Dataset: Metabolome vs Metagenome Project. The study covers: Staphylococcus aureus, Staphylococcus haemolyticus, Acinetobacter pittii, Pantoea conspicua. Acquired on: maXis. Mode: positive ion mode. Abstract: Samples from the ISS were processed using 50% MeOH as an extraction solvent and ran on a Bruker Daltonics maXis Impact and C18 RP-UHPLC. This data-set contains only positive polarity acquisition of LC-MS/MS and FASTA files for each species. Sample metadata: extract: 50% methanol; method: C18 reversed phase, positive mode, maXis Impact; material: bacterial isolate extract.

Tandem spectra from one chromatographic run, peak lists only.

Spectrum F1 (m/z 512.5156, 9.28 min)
Product m/z	79.055	88.080	109.115	119.087	123.057	123.119	137.103	182.966	184.035	184.891	202.220	202.871	202.970	208.823	209.119	228.028	228.238	234.144	254.296	256.270	257.274	257.310	258.274	274.280	283.271	284.270	285.190	311.302	313.175	315.195	327.230	382.231	469.305	510.326	510.538	512.515
abundance	18.8	18.1	18.6	18.6	13.3	12.6	14.5	13.0	15.7	13.8	16.4	17.2	12.6	14.7	14.5	14.5	21.5	15.5	15.0	100.0	36.2	13.0	13.3	20.3	98.8	48.8	13.8	48.8	14.0	14.5	37.2	16.4	13.0	16.2	13.8	77.8

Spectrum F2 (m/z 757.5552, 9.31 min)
Product m/z	99.086	173.099	173.159	175.145	179.918	198.982	201.141	209.139	213.119	215.165	219.069	223.128	231.039	271.179	273.999	279.206	291.055	300.812	316.945	319.189	331.237	415.036	416.004	423.764	426.289	481.074	526.851	547.667	586.786	604.040	721.232	733.170	738.558	754.522	755.493	757.551
abundance	6.6	7.1	6.8	6.4	6.3	6.3	8.5	8.5	6.1	6.2	9.1	6.1	8.3	6.1	6.2	6.2	5.9	6.3	6.2	6.5	7.6	6.0	6.6	6.5	6.4	6.2	8.0	7.0	6.0	7.5	6.3	6.5	6.3	6.0	14.8	100.0

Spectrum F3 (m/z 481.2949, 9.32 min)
Product m/z	99.062	146.019	147.001	171.006	175.036	184.133	188.936	219.070	219.208	227.023	231.121	240.922	270.957	272.100	276.168	279.193	283.277	292.240	297.178	299.210	304.079	310.151	313.141	320.875	331.723	335.026	337.114	343.234	344.237	345.247	357.206	367.156	389.154	423.235	460.809	481.298
abundance	8.6	13.1	9.6	8.6	11.6	8.1	8.0	9.6	8.3	11.5	9.8	9.1	8.6	8.8	10.1	9.6	7.8	10.5	8.0	9.6	11.0	8.3	9.6	10.3	8.1	9.0	7.8	10.1	11.5	7.5	9.5	8.8	8.8	9.3	9.8	100.0

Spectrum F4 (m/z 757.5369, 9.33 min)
Product m/z	130.088	133.092	168.112	175.145	186.126	188.109	192.124	203.075	219.149	221.004	233.180	236.153	242.851	251.098	255.074	284.818	294.211	329.052	347.193	381.420	390.287	410.277	416.822	417.222	419.365	455.189	506.700	527.697	547.658	554.881	582.724	597.404	597.919	753.734	755.481	757.535
abundance	7.9	6.3	6.8	6.9	7.3	10.5	7.4	7.8	7.9	6.6	7.0	6.5	8.4	7.9	7.9	10.6	6.5	7.0	6.3	6.8	7.5	7.0	11.7	6.5	6.3	7.4	6.7	7.1	7.9	7.3	6.6	6.9	7.4	6.7	14.6	100.0

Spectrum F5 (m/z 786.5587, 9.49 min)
Product m/z	116.084	117.093	124.085	157.123	175.137	184.898	208.993	215.165	233.178	235.167	255.164	314.235	319.029	331.226	336.913	351.722	376.054	389.244	452.122	457.205	467.171	467.984	473.989	482.829	491.270	527.668	544.932	557.205	621.433	670.980	728.492	751.535	752.516	759.020	783.432	786.557
abundance	9.3	6.3	8.1	6.1	6.5	5.8	6.2	7.2	8.1	6.2	6.6	6.3	6.2	6.1	6.9	7.2	9.2	5.8	6.1	7.7	6.1	9.3	7.2	7.4	6.6	6.9	6.6	6.0	6.2	7.1	6.2	7.0	6.0	6.6	6.3	100.0

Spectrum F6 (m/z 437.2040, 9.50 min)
Product m/z	83.098	97.103	113.058	119.048	123.057	134.061	137.135	163.184	164.936	171.136	182.896	184.892	186.226	191.109	202.913	242.290	251.098	252.085	267.076	270.093	270.320	293.137	301.125	302.154	303.126	305.116	314.761	315.158	327.240	331.132	338.347	398.384	411.138	418.284	435.324	437.203
abundance	31.5	25.5	35.3	27.7	37.5	34.8	28.8	27.2	36.4	36.4	27.2	37.5	33.2	27.2	29.9	37.0	34.2	26.1	35.9	32.1	47.8	27.7	29.9	31.0	42.4	32.6	29.3	27.7	26.1	31.5	44.0	30.4	30.4	32.6	35.3	100.0

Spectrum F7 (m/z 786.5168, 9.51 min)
Product m/z	101.069	115.076	117.098	146.088	170.954	186.127	211.094	217.077	218.078	221.134	244.159	260.906	278.345	282.817	284.800	342.711	447.281	487.313	505.257	529.135	554.338	564.903	580.684	589.285	610.385	633.417	688.045	706.136	738.717	759.013	765.033	775.848	777.986	783.493	784.476	786.513
abundance	4.1	4.6	4.4	5.0	4.0	6.0	4.3	3.8	3.7	5.5	3.8	4.4	4.5	5.8	4.5	6.2	6.8	5.2	4.1	4.1	4.9	5.5	4.1	5.4	4.5	5.2	4.5	5.1	3.9	5.2	3.9	4.2	5.8	4.7	4.6	100.0

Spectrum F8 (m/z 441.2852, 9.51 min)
Product m/z	85.099	96.076	106.948	107.964	147.823	151.138	158.039	166.083	167.002	175.153	185.883	185.978	201.072	212.207	214.247	233.082	241.177	267.160	271.178	282.833	291.094	299.260	304.929	315.144	322.144	327.214	331.184	355.236	381.237	394.396	400.314	403.347	438.495	439.332	439.493	441.287
abundance	13.1	9.7	9.2	10.3	10.8	11.8	9.5	9.9	9.3	9.0	8.8	12.0	9.2	9.5	9.7	10.5	9.9	9.2	10.8	12.0	10.5	10.1	9.5	11.4	10.8	9.5	9.9	9.7	11.4	11.0	9.3	9.7	100.0	9.3	30.1	25.0

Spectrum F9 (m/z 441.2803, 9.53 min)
Product m/z	105.068	107.080	140.063	147.114	149.066	158.955	165.119	166.076	177.013	184.877	199.064	200.858	205.115	214.239	231.051	233.083	239.141	245.139	257.900	263.046	270.307	271.220	273.064	274.099	307.161	311.171	315.151	327.151	327.219	343.151	373.213	394.381	398.326	438.481	439.490	441.277
abundance	12.7	9.4	11.3	12.3	10.3	12.3	14.2	10.5	10.9	15.4	10.7	9.6	12.5	9.6	10.1	10.9	12.7	10.3	10.7	11.5	12.9	13.1	11.1	10.3	14.8	10.1	11.5	12.9	13.3	14.4	14.8	17.2	15.6	42.5	75.0	100.0

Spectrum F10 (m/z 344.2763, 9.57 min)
Product m/z	96.074	118.942	121.095	136.064	142.117	142.819	154.020	163.098	167.024	181.001	184.883	194.080	195.000	199.096	215.114	218.933	222.889	226.055	233.066	236.096	245.981	256.151	257.081	266.842	273.133	275.078	281.025	301.125	305.197	315.239	327.188	328.249	329.255	330.258	342.265	344.277
abundance	11.1	9.7	10.0	12.9	9.3	9.1	8.6	8.6	12.2	9.3	14.9	10.6	9.7	8.2	12.5	11.1	8.2	9.9	8.8	10.2	9.7	11.8	8.8	11.3	11.1	8.6	8.4	11.5	9.9	11.7	14.3	9.3	9.9	8.8	9.0	100.0

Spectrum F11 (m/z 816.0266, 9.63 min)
Product m/z	98.915	115.072	146.086	152.054	166.122	175.121	176.127	186.114	202.122	221.001	273.171	284.839	333.182	343.228	371.236	373.212	381.965	389.022	389.240	434.286	446.723	459.771	479.204	496.804	520.103	532.319	573.878	629.391	663.387	699.955	719.394	757.108	786.487	814.047	814.505	816.026
abundance	6.6	7.1	10.5	5.8	6.6	6.1	5.8	6.0	7.9	6.3	6.0	7.3	5.8	5.8	6.8	7.5	5.9	7.0	6.6	6.4	5.8	8.0	5.9	5.8	5.8	6.4	6.4	6.5	6.9	6.3	6.3	7.3	6.2	5.8	11.1	100.0

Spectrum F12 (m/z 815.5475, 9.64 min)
Product m/z	81.067	90.973	117.089	137.092	186.124	193.038	240.125	244.134	271.228	333.209	341.130	349.018	411.254	438.271	446.281	449.285	456.782	464.796	467.285	473.057	513.230	527.344	532.007	544.612	570.721	576.367	577.356	593.904	670.576	717.787	730.201	769.451	796.540	808.575	813.450	815.545
abundance	7.0	6.1	17.6	6.4	6.3	5.4	6.8	7.3	5.6	5.7	5.9	5.5	6.3	6.5	6.7	7.2	5.9	5.4	6.7	6.0	5.7	7.0	6.7	5.5	6.0	6.0	6.1	6.0	6.2	7.5	5.6	5.6	7.3	5.9	5.5	100.0
